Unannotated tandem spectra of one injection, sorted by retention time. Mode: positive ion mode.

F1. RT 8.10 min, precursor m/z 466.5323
peak_mz = [127.147, 140.996, 194.147, 216.136, 247.002, 270.873, 271.319, 303.803, 433.303, 437.842, 443.154, 446.371, 450.267, 452.976, 461.843, 464.874, 466.529]
RelativeIntensity = [216, 157, 239, 179, 127, 142, 171, 119, 231, 104, 164, 157, 112, 97, 97, 134, 999]

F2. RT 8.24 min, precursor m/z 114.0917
peak_mz = [103.715, 114.092]
RelativeIntensity = [146, 999]

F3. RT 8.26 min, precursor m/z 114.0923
peak_mz = [106.645, 114.093]
RelativeIntensity = [48, 999]

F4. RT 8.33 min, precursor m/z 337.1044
peak_mz = [83.024, 158.020, 217.076, 231.089, 313.868, 323.083, 326.878, 334.413, 335.177, 337.105]
RelativeIntensity = [85, 64, 64, 15, 28, 41, 77, 36, 46, 999]

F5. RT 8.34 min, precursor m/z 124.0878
peak_mz = [123.093, 123.956, 124.042, 124.087]
RelativeIntensity = [121, 80, 102, 999]

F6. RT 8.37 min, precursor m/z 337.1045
peak_mz = [97.098, 127.102, 137.133, 151.147, 169.154, 171.155, 209.198, 212.861, 240.230, 277.176, 300.263, 304.304, 321.314, 322.275, 335.175]
RelativeIntensity = [631, 526, 526, 815, 578, 315, 684, 210, 657, 999, 158, 631, 894, 473, 552]

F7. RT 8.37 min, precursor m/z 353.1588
peak_mz = [126.063, 149.977, 211.095, 258.879, 290.791, 297.138, 312.329, 331.307, 351.210, 353.157]
RelativeIntensity = [161, 51, 195, 169, 186, 178, 110, 152, 161, 999]

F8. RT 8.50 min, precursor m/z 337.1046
peak_mz = [97.063, 103.916, 124.116, 141.096, 190.972, 335.179, 337.102]
RelativeIntensity = [51, 34, 194, 217, 166, 126, 999]

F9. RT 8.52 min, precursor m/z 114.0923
peak_mz = [114.092]
RelativeIntensity = [999]

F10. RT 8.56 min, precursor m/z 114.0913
peak_mz = [111.016, 114.093]
RelativeIntensity = [243, 999]

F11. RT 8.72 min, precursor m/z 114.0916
peak_mz = [97.065, 114.092]
RelativeIntensity = [247, 999]

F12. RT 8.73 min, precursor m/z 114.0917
peak_mz = [83.062, 114.092]
RelativeIntensity = [261, 999]

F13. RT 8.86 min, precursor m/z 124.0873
peak_mz = [76.880, 124.088]
RelativeIntensity = [71, 999]

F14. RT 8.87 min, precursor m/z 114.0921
peak_mz = [97.065, 114.092]
RelativeIntensity = [174, 999]

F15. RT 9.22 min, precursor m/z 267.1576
peak_mz = [97.103, 171.116, 211.061, 227.922, 249.111, 251.180, 267.156]
RelativeIntensity = [136, 153, 227, 148, 142, 45, 999]

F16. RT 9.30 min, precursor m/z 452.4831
peak_mz = [101.061, 228.234, 229.243, 239.120, 241.989, 284.263, 284.817, 303.817, 331.996, 375.708, 387.060, 435.341, 450.367, 452.485]
RelativeIntensity = [176, 127, 134, 204, 42, 190, 232, 190, 127, 42, 197, 141, 183, 999]

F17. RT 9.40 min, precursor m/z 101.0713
peak_mz = [100.078, 101.047, 101.072]
RelativeIntensity = [179, 131, 999]

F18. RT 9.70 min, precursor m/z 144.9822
peak_mz = [103.954, 105.953, 121.966, 122.965, 123.963, 144.981]
RelativeIntensity = [306, 171, 999, 531, 297, 648]

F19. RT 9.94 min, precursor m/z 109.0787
peak_mz = [108.519, 109.078]
RelativeIntensity = [351, 999]

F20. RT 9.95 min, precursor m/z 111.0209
peak_mz = [93.046]
RelativeIntensity = [999]

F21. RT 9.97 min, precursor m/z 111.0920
peak_mz = [97.954, 100.014, 100.040, 100.957, 101.010, 101.139, 102.954, 104.951, 106.013, 109.019, 111.094]
RelativeIntensity = [382, 506, 210, 271, 407, 222, 395, 419, 518, 308, 999]

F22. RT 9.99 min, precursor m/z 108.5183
peak_mz = [74.939, 87.006, 89.005, 89.965, 90.947, 97.008, 97.954, 98.013, 100.011, 100.959, 101.013, 106.013]
RelativeIntensity = [462, 999, 641, 477, 313, 492, 447, 432, 298, 343, 343, 492]

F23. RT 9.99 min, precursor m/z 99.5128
peak_mz = [79.018, 80.000, 86.946, 87.006, 88.004, 88.023, 88.094, 91.008, 91.021, 96.012, 97.012, 97.028, 98.010]
RelativeIntensity = [138, 114, 100, 114, 262, 999, 100, 114, 121, 103, 620, 730, 207]

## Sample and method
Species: Homo sapiens
Mass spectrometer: maXis
Sample: clinical group: healthy; method: reverse phase C18, positive ESI, Maxis Impact II; material: skin swab, chest; time: Week 9
Study: Lululemon clothes study
Repository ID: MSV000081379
